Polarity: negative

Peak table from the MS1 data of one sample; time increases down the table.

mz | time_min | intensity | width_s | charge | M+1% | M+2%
563.114 | 7.86 | 9.1e0 | 5 | - | - | -
150.912 | 7.86 | 3.8e0 | 5 | - | - | -
197.857 | 7.86 | 3.0e0 | 4 | - | - | -
457.215 | 7.86 | 2.0e0 | 5 | - | - | -
162.981 | 7.86 | 1.9e1 | 3 | - | - | -
217.860 | 7.86 | 1.6e1 | 4 | - | - | -
1521.590 | 7.86 | 2.0e0 | 4 | - | - | -
117.928 | 7.87 | 2.1e1 | 23 | - | - | -
101.942 | 7.87 | 8.2e0 | 3 | - | - | -
270.863 | 7.87 | 3.0e0 | 3 | - | - | -
450.787 | 7.87 | 2.0e0 | 6 | - | - | -
112.988 | 7.88 | 5.1e0 | 4 | - | - | -
125.875 | 7.89 | 2.7e1 | 13 | - | - | -
178.975 | 7.89 | 1.5e1 | 5 | - | - | -
170.872 | 7.89 | 4.9e0 | 6 | - | - | -
136.885 | 7.89 | 4.1e0 | 7 | - | - | -
262.855 | 7.91 | 1.3e1 | 6 | - | - | -
175.871 | 7.91 | 5.8e0 | 4 | - | - | -
187.979 | 7.91 | 4.1e0 | 9 | - | - | -
155.878 | 7.91 | 4.1e0 | 3 | - | - | -
320.846 | 7.91 | 2.0e0 | 5 | - | - | -
146.937 | 7.91 | 2.5e1 | 9 | - | - | -
123.903 | 7.92 | 8.1e0 | 11 | - | - | -
148.896 | 7.92 | 5.0e0 | 10 | - | - | -
145.927 | 7.93 | 1.5e1 | 10 | - | - | -
174.880 | 7.93 | 1.1e1 | 4 | - | - | -
519.116 | 7.93 | 3.0e0 | 4 | - | - | -
102.949 | 7.94 | 3.3e1 | 10 | - | - | -
125.931 | 7.94 | 1.5e1 | 9 | - | - | -
352.855 | 7.94 | 9.1e0 | 2 | - | - | -
147.880 | 7.94 | 3.0e0 | 5 | - | - | -
114.931 | 7.95 | 1.0e1 | 9 | - | - | -
300.872 | 7.95 | 3.0e0 | 5 | - | - | -
160.836 | 7.96 | 8.1e0 | 4 | - | - | -
180.894 | 7.96 | 6.1e0 | 5 | - | - | -
128.935 | 7.96 | 5.1e0 | 4 | - | - | -
141.866 | 7.96 | 5.1e0 | 3 | - | - | -
122.890 | 7.96 | 4.1e0 | 5 | - | - | -
153.872 | 7.97 | 7.1e0 | 4 | - | - | -
134.902 | 7.98 | 1.0e1 | 7 | - | - | -
207.835 | 7.99 | 7.9e0 | 5 | - | - | -
563.107 | 8.00 | 2.9e1 | 3 | - | - | -
102.948 | 8.01 | 3.1e1 | 19 | - | - | -
562.103 | 8.01 | 2.5e1 | 4 | - | - | -
136.889 | 8.01 | 5.1e0 | 3 | - | - | -
117.928 | 8.02 | 2.0e1 | 5 | - | - | -
146.940 | 8.02 | 1.9e1 | 16 | - | - | -
564.101 | 8.02 | 9.1e0 | 3 | - | - | -
156.887 | 8.03 | 3.0e0 | 5 | - | - | -
100.934 | 8.04 | 2.5e1 | 3 | - | - | -
183.019 | 8.04 | 1.3e1 | 6 | - | - | -
117.916 | 8.05 | 6.1e0 | 4 | - | - | -
190.929 | 8.06 | 7.1e0 | 5 | - | - | -
134.994 | 8.07 | 1.0e1 | 3 | - | - | -
112.985 | 8.07 | 6.1e0 | 3 | - | - | -
672.543 | 8.07 | 2.0e0 | 4 | - | - | -
117.932 | 8.08 | 1.4e1 | 3 | - | - | -
122.900 | 8.08 | 9.0e0 | 3 | - | - | -
206.978 | 8.08 | 2.1e1 | 6 | - | - | -
476.099 | 8.08 | 4.1e0 | 4 | - | - | -
634.032 | 8.10 | 5.1e0 | 6 | - | - | -
145.932 | 8.11 | 1.5e1 | 18 | - | - | -
162.984 | 8.11 | 1.3e1 | 11 | - | - | -
209.827 | 8.11 | 4.1e0 | 4 | - | - | -
517.116 | 8.12 | 8.1e0 | 3 | - | - | -
198.873 | 8.12 | 4.1e0 | 4 | - | - | -
118.932 | 8.13 | 9.1e0 | 6 | - | - | -
141.867 | 8.14 | 7.1e0 | 3 | - | - | -
134.990 | 8.15 | 1.9e1 | 5 | - | - | -
160.844 | 8.15 | 1.3e1 | 5 | - | - | -
171.934 | 8.15 | 7.3e0 | 5 | - | - | -
188.853 | 8.15 | 6.1e0 | 3 | - | - | -
174.872 | 8.17 | 1.5e1 | 4 | - | - | -
125.932 | 8.17 | 1.2e1 | 5 | - | - | -
123.905 | 8.17 | 1.0e1 | 5 | - | - | -
262.859 | 8.17 | 1.0e1 | 7 | - | - | -
187.852 | 8.17 | 9.1e0 | 4 | - | - | -
225.898 | 8.17 | 8.3e0 | 5 | - | - | -
215.867 | 8.17 | 7.9e0 | 4 | - | - | -
634.048 | 8.17 | 4.1e0 | 6 | - | - | -
127.873 | 8.19 | 1.7e1 | 10 | - | - | -
153.874 | 8.19 | 8.1e0 | 6 | - | - | -
125.875 | 8.20 | 3.5e1 | 11 | - | - | -
136.892 | 8.21 | 7.1e0 | 4 | - | - | -
517.125 | 8.22 | 4.1e0 | 4 | - | - | -
179.923 | 8.24 | 3.0e0 | 5 | - | - | -
103.920 | 8.24 | 2.0e1 | 10 | - | - | -
162.840 | 8.24 | 7.1e0 | 4 | - | - | -
130.881 | 8.24 | 2.0e0 | 5 | - | - | -
144.919 | 8.25 | 1.2e1 | 5 | - | - | -
197.807 | 8.26 | 1.2e1 | 8 | - | - | -
218.872 | 8.26 | 8.9e0 | 5 | - | - | -
125.930 | 8.27 | 1.5e1 | 5 | - | - | -
134.894 | 8.27 | 1.4e1 | 12 | - | - | -
172.831 | 8.27 | 9.6e0 | 7 | - | - | -
206.970 | 8.28 | 2.5e1 | 9 | - | - | -
153.872 | 8.28 | 6.7e0 | 4 | - | - | -
122.891 | 8.28 | 5.1e0 | 5 | - | - | -
195.853 | 8.28 | 2.7e0 | 5 | - | - | -
137.007 | 8.29 | 3.1e1 | 6 | - | - | -
162.983 | 8.29 | 1.3e1 | 6 | - | - | -
114.938 | 8.30 | 1.6e1 | 9 | - | - | -
135.900 | 8.30 | 8.1e0 | 8 | - | - | -
103.918 | 8.31 | 1.5e1 | 11 | - | - | -
136.900 | 8.32 | 1.2e1 | 6 | - | - | -
225.887 | 8.32 | 7.1e0 | 4 | - | - | -
272.795 | 8.32 | 5.1e0 | 4 | - | - | -
379.779 | 8.32 | 5.1e0 | 4 | - | - | -
637.720 | 8.32 | 2.0e0 | 3 | - | - | -
145.926 | 8.33 | 1.5e1 | 4 | - | - | -
183.015 | 8.33 | 1.4e1 | 6 | - | - | -
210.946 | 8.33 | 4.1e0 | 3 | - | - | -
206.975 | 8.34 | 1.7e1 | 6 | - | - | -
112.985 | 8.34 | 9.1e0 | 6 | - | - | -
162.979 | 8.35 | 1.2e1 | 4 | - | - | -
134.986 | 8.35 | 1.0e1 | 6 | - | - | -
591.084 | 8.35 | 2.0e0 | 3 | - | - | -
173.873 | 8.36 | 1.3e1 | 9 | - | - | -
206.822 | 8.36 | 4.1e0 | 5 | - | - | -
134.894 | 8.38 | 1.8e1 | 9 | - | - | -
160.844 | 8.38 | 1.1e1 | 6 | - | - | -
135.902 | 8.39 | 1.0e1 | 4 | - | - | -
177.835 | 8.39 | 6.3e0 | 4 | - | - | -
146.938 | 8.40 | 1.8e1 | 10 | - | - | -
218.870 | 8.40 | 1.3e1 | 7 | - | - | -
144.924 | 8.41 | 2.0e1 | 5 | - | - | -
159.864 | 8.41 | 5.1e0 | 9 | - | - | -
168.832 | 8.41 | 4.1e0 | 5 | - | - | -
483.705 | 8.41 | 3.0e0 | 4 | - | - | -
145.930 | 8.41 | 1.7e1 | 4 | - | - | -
217.863 | 8.41 | 1.3e1 | 3 | - | - | -
162.840 | 8.41 | 7.1e0 | 4 | - | - | -
189.853 | 8.41 | 4.5e0 | 4 | - | - | -
215.868 | 8.42 | 1.1e1 | 8 | - | - | -
114.934 | 8.43 | 1.2e1 | 2 | - | - | -
187.845 | 8.43 | 1.1e1 | 5 | - | - | -
219.857 | 8.44 | 7.1e0 | 4 | - | - | -
352.850 | 8.44 | 7.1e0 | 5 | - | - | -
104.924 | 8.44 | 5.1e0 | 4 | - | - | -
195.807 | 8.44 | 4.1e0 | 4 | - | - | -
168.838 | 8.45 | 3.0e0 | 4 | - | - | -
127.872 | 8.46 | 1.8e1 | 7 | - | - | -
1032.434 | 8.46 | 2.0e0 | 5 | - | - | -
103.923 | 8.46 | 1.9e1 | 9 | - | - | -
159.890 | 8.46 | 6.1e0 | 5 | - | - | -
157.858 | 8.46 | 5.1e0 | 5 | - | - | -
110.945 | 8.46 | 2.0e0 | 4 | - | - | -
100.932 | 8.47 | 2.2e1 | 13 | - | - | -
170.830 | 8.47 | 9.1e0 | 4 | - | - | -
164.847 | 8.47 | 8.1e0 | 3 | - | - | -
177.849 | 8.47 | 4.1e0 | 3 | - | - | -
162.985 | 8.48 | 1.3e1 | 7 | - | - | -
112.984 | 8.49 | 7.1e0 | 3 | - | - | -
180.893 | 8.49 | 5.8e0 | 4 | - | - | -
179.832 | 8.49 | 3.0e0 | 3 | - | - | -
134.889 | 8.51 | 1.6e1 | 5 | - | - | -
217.862 | 8.51 | 1.3e1 | 5 | - | - | -
123.900 | 8.51 | 6.4e0 | 6 | - | - | -
288.772 | 8.52 | 2.0e0 | 4 | - | - | -
100.935 | 8.52 | 2.5e1 | 5 | - | - | -
199.849 | 8.52 | 1.0e1 | 4 | - | - | -
207.836 | 8.52 | 1.0e1 | 5 | - | - | -
102.949 | 8.53 | 3.4e1 | 14 | - | - | -
170.837 | 8.53 | 6.2e0 | 4 | - | - | -
101.933 | 8.54 | 9.2e0 | 7 | - | - | -
114.947 | 8.55 | 1.1e1 | 4 | - | - | -
208.839 | 8.55 | 7.1e0 | 5 | - | - | -
145.931 | 8.56 | 1.5e1 | 4 | - | - | -
272.789 | 8.56 | 8.0e0 | 4 | - | - | -
206.975 | 8.57 | 2.1e1 | 12 | - | - | -
218.866 | 8.57 | 1.2e1 | 5 | - | - | -
125.874 | 8.57 | 2.9e1 | 27 | - | - | -
150.914 | 8.57 | 5.8e0 | 3 | - | - | -
151.925 | 8.57 | 5.1e0 | 5 | - | - | -
198.871 | 8.57 | 4.1e0 | 3 | - | - | -
137.008 | 8.58 | 4.0e1 | 17 | - | - | -
178.974 | 8.58 | 1.0e1 | 5 | - | - | -
129.874 | 8.58 | 5.5e0 | 5 | - | - | -
129.944 | 8.58 | 3.0e0 | 5 | - | - | -
502.750 | 8.58 | 3.0e0 | 5 | - | - | -
114.937 | 8.59 | 1.3e1 | 3 | - | - | -
190.929 | 8.59 | 7.2e0 | 5 | - | - | -
127.936 | 8.59 | 4.1e0 | 5 | - | - | -
178.860 | 8.59 | 3.0e0 | 4 | - | - | -
119.918 | 8.60 | 4.1e0 | 3 | - | - | -
129.864 | 8.60 | 4.1e0 | 7 | - | - | -
159.869 | 8.61 | 9.8e0 | 6 | - | - | -
188.851 | 8.62 | 7.8e0 | 5 | - | - | -
119.918 | 8.62 | 4.1e0 | 3 | - | - | -
134.894 | 8.63 | 1.7e1 | 6 | - | - | -
118.943 | 8.63 | 4.3e0 | 3 | - | - | -
344.872 | 8.63 | 4.1e0 | 3 | - | - | -
101.939 | 8.63 | 8.0e0 | 2 | - | - | -
135.898 | 8.64 | 1.2e1 | 4 | - | - | -
162.843 | 8.65 | 1.4e1 | 2 | - | - | -
262.865 | 8.65 | 1.0e1 | 6 | - | - | -
143.991 | 8.65 | 6.1e0 | 4 | - | - | -
144.924 | 8.66 | 1.7e1 | 9 | - | - | -
187.846 | 8.66 | 1.2e1 | 4 | - | - | -
188.845 | 8.67 | 7.0e0 | 4 | - | - | -
125.870 | 8.68 | 2.4e1 | 5 | - | - | -
146.937 | 8.68 | 2.1e1 | 10 | - | - | -
715.626 | 8.68 | 4.1e0 | 5 | - | - | -
102.949 | 8.68 | 3.4e1 | 34 | - | - | -
153.875 | 8.68 | 6.1e0 | 7 | - | - | -
219.864 | 8.68 | 5.1e0 | 4 | - | - | -
290.800 | 8.68 | 3.0e0 | 4 | - | - | -
118.933 | 8.69 | 9.1e0 | 6 | - | - | -
122.896 | 8.69 | 7.1e0 | 9 | - | - | -
162.984 | 8.70 | 1.5e1 | 5 | - | - | -
134.987 | 8.70 | 1.2e1 | 9 | - | - | -
170.873 | 8.71 | 5.1e0 | 3 | - | - | -
125.928 | 8.72 | 1.8e1 | 9 | - | - | -
160.843 | 8.72 | 8.9e0 | 5 | - | - | -
129.876 | 8.72 | 3.0e0 | 5 | - | - | -
262.859 | 8.73 | 1.5e1 | 3 | - | - | -
207.840 | 8.74 | 1.3e1 | 8 | - | - | -
128.878 | 8.74 | 4.1e0 | 5 | - | - | -
114.938 | 8.74 | 1.7e1 | 5 | - | - | -
215.866 | 8.75 | 1.0e1 | 5 | - | - | -
577.101 | 8.75 | 5.1e0 | 4 | - | - | -
457.791 | 8.75 | 4.1e0 | 4 | - | - | -
767.537 | 8.75 | 3.0e0 | 5 | - | - | -
134.856 | 8.75 | 2.1e0 | 4 | - | - | -
144.924 | 8.76 | 2.3e1 | 3 | - | - | -
127.873 | 8.76 | 2.1e1 | 3 | - | - | -
137.007 | 8.77 | 3.1e1 | 2 | - | - | -
378.782 | 8.77 | 4.1e0 | 4 | - | - | -
206.969 | 8.78 | 1.8e1 | 5 | - | - | -
141.865 | 8.78 | 1.3e1 | 4 | - | - | -
170.840 | 8.78 | 7.1e0 | 7 | - | - | -
153.872 | 8.78 | 6.1e0 | 6 | - | - | -
143.988 | 8.78 | 5.1e0 | 4 | - | - | -
164.852 | 8.78 | 3.5e0 | 6 | - | - | -
122.893 | 8.79 | 9.1e0 | 6 | - | - | -
137.010 | 8.79 | 3.3e1 | 3 | - | - | -
125.931 | 8.79 | 1.5e1 | 4 | - | - | -
100.932 | 8.80 | 2.6e1 | 14 | - | - | -
200.856 | 8.80 | 6.1e0 | 4 | - | - | -
302.863 | 8.81 | 2.0e0 | 5 | - | - | -
146.936 | 8.82 | 2.2e1 | 7 | - | - | -
117.931 | 8.82 | 2.1e1 | 7 | - | - | -
776.597 | 8.82 | 2.0e0 | 4 | - | - | -
172.863 | 8.83 | 1.4e1 | 5 | - | - | -
123.897 | 8.83 | 1.0e1 | 3 | - | - | -
128.931 | 8.83 | 7.1e0 | 4 | - | - | -
1900.790 | 8.83 | 2.0e0 | 4 | - | - | -
161.853 | 8.84 | 8.1e0 | 7 | - | - | -
229.022 | 8.84 | 4.1e0 | 5 | - | - | -
498.696 | 8.84 | 2.0e0 | 5 | - | - | -
265.154 | 8.85 | 3.0e0 | 4 | - | - | -
160.841 | 8.85 | 1.2e1 | 7 | - | - | -
297.786 | 8.85 | 3.0e0 | 6 | - | - | -
206.974 | 8.86 | 2.0e1 | 6 | - | - | -
173.872 | 8.86 | 1.8e1 | 4 | - | - | -
218.879 | 8.86 | 1.3e1 | 5 | - | - | -
174.875 | 8.86 | 1.2e1 | 3 | - | - | -
114.932 | 8.86 | 1.2e1 | 3 | - | - | -
118.989 | 8.86 | 9.1e0 | 9 | - | - | -
170.832 | 8.86 | 8.3e0 | 3 | - | - | -
103.921 | 8.87 | 2.0e1 | 6 | - | - | -
162.843 | 8.87 | 1.8e1 | 5 | - | - | -
122.896 | 8.87 | 8.1e0 | 4 | - | - | -
100.930 | 8.88 | 2.6e1 | 7 | - | - | -
156.895 | 8.89 | 5.1e0 | 4 | - | - | -
177.857 | 8.89 | 4.9e0 | 6 | - | - | -
135.900 | 8.90 | 1.1e1 | 4 | - | - | -
322.796 | 8.90 | 3.0e0 | 4 | - | - | -
134.895 | 8.90 | 1.5e1 | 4 | - | - | -
162.982 | 8.90 | 1.3e1 | 6 | - | - | -
159.873 | 8.92 | 6.1e0 | 6 | - | - | -
174.880 | 8.93 | 1.3e1 | 4 | - | - | -
125.878 | 8.95 | 2.6e1 | 3 | - | - | -
510.039 | 8.95 | 1.8e1 | 2 | - | - | -
144.918 | 8.95 | 1.4e1 | 4 | - | - | -
134.986 | 8.95 | 1.0e1 | 11 | - | - | -
188.860 | 8.95 | 5.8e0 | 4 | - | - | -
647.010 | 8.95 | 2.7e1 | 2 | - | - | -
502.098 | 8.95 | 1.8e1 | 3 | - | - | -
520.052 | 8.95 | 1.7e1 | 5 | - | - | -
112.986 | 8.95 | 1.0e1 | 3 | - | - | -
114.934 | 8.95 | 8.1e0 | 2 | - | - | -
425.108 | 8.95 | 3.0e0 | 5 | - | - | -
528.089 | 8.96 | 2.2e1 | 5 | - | - | -
512.030 | 8.96 | 2.1e1 | 4 | - | - | -
676.017 | 8.96 | 1.2e1 | 6 | - | - | -
122.895 | 8.96 | 8.0e0 | 7 | - | - | -
1015.153 | 8.96 | 5.1e0 | 4 | - | - | -
585.016 | 8.97 | 7.1e0 | 6 | - | - | -
123.902 | 8.98 | 1.0e1 | 5 | - | - | -
680.006 | 8.98 | 6.5e0 | 4 | - | - | -
141.867 | 8.98 | 6.1e0 | 4 | - | - | -
485.088 | 8.98 | 4.0e0 | 6 | - | - | -
190.926 | 8.99 | 8.1e0 | 8 | - | - | -
826.953 | 8.99 | 3.0e0 | 5 | - | - | -
118.993 | 9.00 | 1.0e1 | 6 | - | - | -
215.864 | 9.00 | 9.1e0 | 8 | - | - | -
630.016 | 9.00 | 8.1e0 | 6 | - | - | -
153.878 | 9.01 | 7.5e0 | 3 | - | - | -
207.843 | 9.01 | 7.1e0 | 4 | - | - | -
101.943 | 9.01 | 9.5e0 | 8 | - | - | -
189.859 | 9.01 | 7.1e0 | 3 | - | - | -
146.935 | 9.02 | 2.4e1 | 5 | - | - | -
162.841 | 9.02 | 1.2e1 | 4 | - | - | -
135.900 | 9.03 | 1.3e1 | 7 | - | - | -
677.993 | 9.03 | 7.1e0 | 5 | - | - | -
188.848 | 9.04 | 7.0e0 | 4 | - | - | -
205.845 | 9.04 | 5.1e0 | 5 | - | - | -
141.872 | 9.05 | 1.2e1 | 5 | - | - | -
174.876 | 9.06 | 1.5e1 | 4 | - | - | -
368.972 | 9.07 | 1.6e1 | 9 | - | - | -
103.920 | 9.07 | 1.6e1 | 16 | - | - | -
118.929 | 9.07 | 1.4e1 | 5 | - | - | -
178.979 | 9.08 | 1.1e1 | 5 | - | - | -
114.934 | 9.08 | 9.1e0 | 4 | - | - | -
143.869 | 9.10 | 6.1e0 | 5 | - | - | -
170.843 | 9.10 | 6.1e0 | 3 | - | - | -
162.842 | 9.11 | 1.3e1 | 3 | - | - | -
172.869 | 9.11 | 1.2e1 | 5 | - | - | -
144.925 | 9.12 | 1.7e1 | 4 | - | - | -
178.866 | 9.12 | 5.1e0 | 8 | - | - | -
293.177 | 9.12 | 2.6e1 | 6 | - | - | -
135.894 | 9.12 | 6.1e0 | 5 | - | - | -
221.151 | 9.13 | 2.7e1 | 10 | - | - | -
125.872 | 9.14 | 3.2e1 | 11 | - | - | -
160.846 | 9.14 | 1.1e1 | 6 | - | - | -
648.002 | 9.14 | 7.1e0 | 4 | - | - | -
174.873 | 9.15 | 1.1e1 | 4 | - | - | -
117.929 | 9.16 | 3.2e1 | 23 | - | - | -
183.015 | 9.16 | 1.5e1 | 6 | - | - | -
134.988 | 9.16 | 1.3e1 | 3 | - | - | -
173.872 | 9.17 | 1.7e1 | 5 | - | - | -
118.926 | 9.17 | 1.3e1 | 3 | - | - | -
511.083 | 9.17 | 1.2e1 | 3 | - | - | -
150.908 | 9.17 | 4.1e0 | 5 | - | - | -
334.790 | 9.17 | 4.1e0 | 6 | - | - | -
136.888 | 9.17 | 1.9e1 | 4 | - | - | -
162.984 | 9.17 | 1.4e1 | 7 | - | - | -
262.853 | 9.17 | 1.2e1 | 7 | - | - | -
151.882 | 9.19 | 5.1e0 | 5 | - | - | -
531.082 | 9.21 | 2.7e1 | 5 | - | - | -
206.972 | 9.21 | 2.5e1 | 6 | - | - | -
118.996 | 9.21 | 6.1e0 | 9 | - | - | -
236.109 | 9.23 | 2.7e1 | 2 | - | - | -
221.156 | 9.23 | 1.2e1 | 5 | - | - | -
113.926 | 9.23 | 5.1e0 | 4 | - | - | -
114.938 | 9.23 | 1.1e1 | 10 | - | - | -
172.832 | 9.23 | 8.1e0 | 4 | - | - | -
127.936 | 9.23 | 5.1e0 | 5 | - | - | -
172.866 | 9.24 | 8.1e0 | 4 | - | - | -
145.930 | 9.25 | 1.4e1 | 9 | - | - | -
207.834 | 9.25 | 1.2e1 | 4 | - | - | -
209.835 | 9.25 | 4.1e0 | 4 | - | - | -
173.870 | 9.27 | 1.4e1 | 3 | - | - | -
162.842 | 9.27 | 1.1e1 | 5 | - | - | -
137.008 | 9.28 | 3.6e1 | 32 | - | - | -
169.892 | 9.28 | 1.3e1 | 4 | - | - | -
195.810 | 9.28 | 1.0e1 | 3 | - | - | -
161.858 | 9.28 | 5.1e0 | 4 | - | - | -
197.859 | 9.28 | 5.1e0 | 4 | - | - | -
186.877 | 9.28 | 6.1e0 | 4 | - | - | -
187.979 | 9.29 | 5.1e0 | 6 | - | - | -
119.915 | 9.29 | 4.1e0 | 4 | - | - | -
114.933 | 9.31 | 1.5e1 | 9 | - | - | -
405.250 | 9.31 | 7.1e0 | 6 | - | - | -
100.933 | 9.32 | 3.8e1 | 10 | - | - | -
103.921 | 9.32 | 1.6e1 | 8 | - | - | -
123.897 | 9.32 | 5.7e0 | 4 | - | - | -
188.853 | 9.33 | 8.9e0 | 3 | - | - | -
112.985 | 9.35 | 9.0e0 | 8 | - | - | -
143.991 | 9.35 | 5.1e0 | 3 | - | - | -
317.788 | 9.35 | 4.1e0 | 6 | - | - | -
137.009 | 9.36 | 2.9e1 | 5 | - | - | -
178.842 | 9.36 | 5.1e0 | 5 | - | - | -
199.848 | 9.37 | 1.5e1 | 5 | - | - | -
405.277 | 9.37 | 1.1e1 | 5 | - | - | -
101.933 | 9.37 | 9.6e0 | 4 | - | - | -
127.937 | 9.37 | 4.1e0 | 5 | - | - | -
162.835 | 9.38 | 1.0e1 | 6 | - | - | -
215.869 | 9.38 | 9.1e0 | 3 | - | - | -
510.044 | 9.38 | 6.8e0 | 5 | - | - | -
531.090 | 9.39 | 1.9e1 | 3 | - | - | -
145.926 | 9.39 | 1.3e1 | 8 | - | - | -
136.898 | 9.39 | 1.0e1 | 6 | - | - | -
134.986 | 9.39 | 9.4e0 | 5 | - | - | -
177.843 | 9.39 | 4.1e0 | 4 | - | - | -
125.928 | 9.40 | 1.5e1 | 7 | - | - | -
134.991 | 9.40 | 1.0e1 | 5 | - | - | -
102.949 | 9.41 | 2.7e1 | 7 | - | - | -
236.108 | 9.41 | 2.5e1 | 11 | - | - | -
183.014 | 9.41 | 1.5e1 | 15 | - | - | -
112.981 | 9.41 | 7.1e0 | 5 | - | - | -
114.941 | 9.42 | 1.6e1 | 4 | - | - | -
172.868 | 9.42 | 1.2e1 | 7 | - | - | -
135.903 | 9.42 | 9.7e0 | 9 | - | - | -
197.806 | 9.43 | 9.1e0 | 4 | - | - | -
180.893 | 9.44 | 5.1e0 | 6 | - | - | -
368.975 | 9.45 | 3.8e1 | 8 | - | - | -
100.934 | 9.47 | 2.3e1 | 6 | - | - | -
236.105 | 9.47 | 1.9e1 | 6 | - | - | -
